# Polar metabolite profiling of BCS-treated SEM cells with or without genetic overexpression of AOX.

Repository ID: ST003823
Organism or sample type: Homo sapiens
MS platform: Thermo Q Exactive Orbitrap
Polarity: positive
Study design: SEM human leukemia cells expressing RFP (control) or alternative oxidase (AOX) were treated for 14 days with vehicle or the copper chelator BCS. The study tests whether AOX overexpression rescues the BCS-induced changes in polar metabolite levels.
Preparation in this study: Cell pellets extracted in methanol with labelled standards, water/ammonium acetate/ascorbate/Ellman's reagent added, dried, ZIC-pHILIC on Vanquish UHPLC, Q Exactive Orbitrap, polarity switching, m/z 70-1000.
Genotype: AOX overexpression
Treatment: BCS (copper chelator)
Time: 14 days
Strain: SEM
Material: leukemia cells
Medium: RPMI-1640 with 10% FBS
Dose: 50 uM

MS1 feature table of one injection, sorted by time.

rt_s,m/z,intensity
1088,846.736,2.5e5
1088,477.844,2.4e5
1088,606.291,2.3e5
1088,624.324,2.0e5
1088,173.078,1.7e5
1088,212.032,1.6e5
1088,822.735,1.5e5
1088,657.799,1.5e5
1088,559.851,1.3e5
1088,149.117,1.3e5
1088,969.769,1.2e5
1088,753.737,1.2e5
1089,888.734,4.1e5
1089,751.764,4.0e5
1089,994.695,2.9e5
1089,907.771,2.7e5
1089,250.948,2.3e5
1089,466.853,2.3e5
1089,572.848,2.2e5
1089,842.791,1.9e5
1089,582.337,1.6e5
1089,856.257,1.5e5
1089,210.942,1.3e5
1089,955.678,1.2e5
1089,128.973,1.2e5
1091,358.916,5.8e5
1091,827.735,2.1e5
1091,795.730,2.0e5
1091,111.055,1.5e5
1091,171.099,1.5e5
1091,528.886,1.4e5
1091,504.803,1.2e5
1091,141.088,1.1e5
1091,178.122,9.4e4
1092,128.993,4.3e5
1092,128.934,2.0e5
1092,205.085,1.4e5
1092,128.979,1.1e5
1092,438.830,9.6e4
1094,128.915,4.0e5
1094,128.941,2.1e5
1094,425.285,1.1e5
1094,418.869,8.5e4
1094,203.222,7.8e4
1095,136.021,1.9e5
1095,226.936,1.4e5
1095,250.177,1.1e5
1095,155.106,1.0e5
1095,312.906,8.6e4
1097,121.086,1.1e5
1097,112.112,1.1e5
1097,202.921,9.6e4
1097,162.953,9.4e4
1097,73.064,8.7e4
1097,123.055,8.5e4
1097,101.059,7.4e4
1098,186.943,1.3e5
1098,292.907,9.3e4
1098,83.060,8.9e4
1098,159.185,8.8e4
1098,89.059,8.8e4
1098,308.884,7.7e4
1101,172.152,9.0e4
1101,80.049,4.9e4
1101,358.879,4.7e4
1103,180.963,2.4e5
1103,144.138,7.9e4
1103,296.130,6.6e4
1103,715.790,6.0e4
1103,233.174,5.0e4
1104,140.971,2.9e5
1104,714.760,9.5e4
1104,754.775,6.0e4
1104,118.122,5.3e4
1104,371.313,5.2e4
1104,842.701,4.4e4
1106,462.818,6.0e5
1106,502.811,3.2e5
1106,568.780,3.0e5
1106,418.854,2.9e5
1106,440.836,2.3e5
1106,608.774,1.9e5
1106,502.837,1.5e5
1106,674.739,1.4e5
1106,630.778,1.3e5
1106,546.802,1.2e5
1106,436.838,1.2e5
1106,608.800,1.1e5
1106,670.799,1.1e5
1106,586.817,1.0e5
1106,542.856,9.6e4
1106,692.776,8.8e4
1106,736.743,8.2e4
1106,820.725,7.9e4
1106,564.834,7.5e4
1106,648.816,6.8e4
1106,780.703,6.7e4
1106,798.741,6.0e4
1106,101.071,6.0e4
1106,167.106,5.3e4
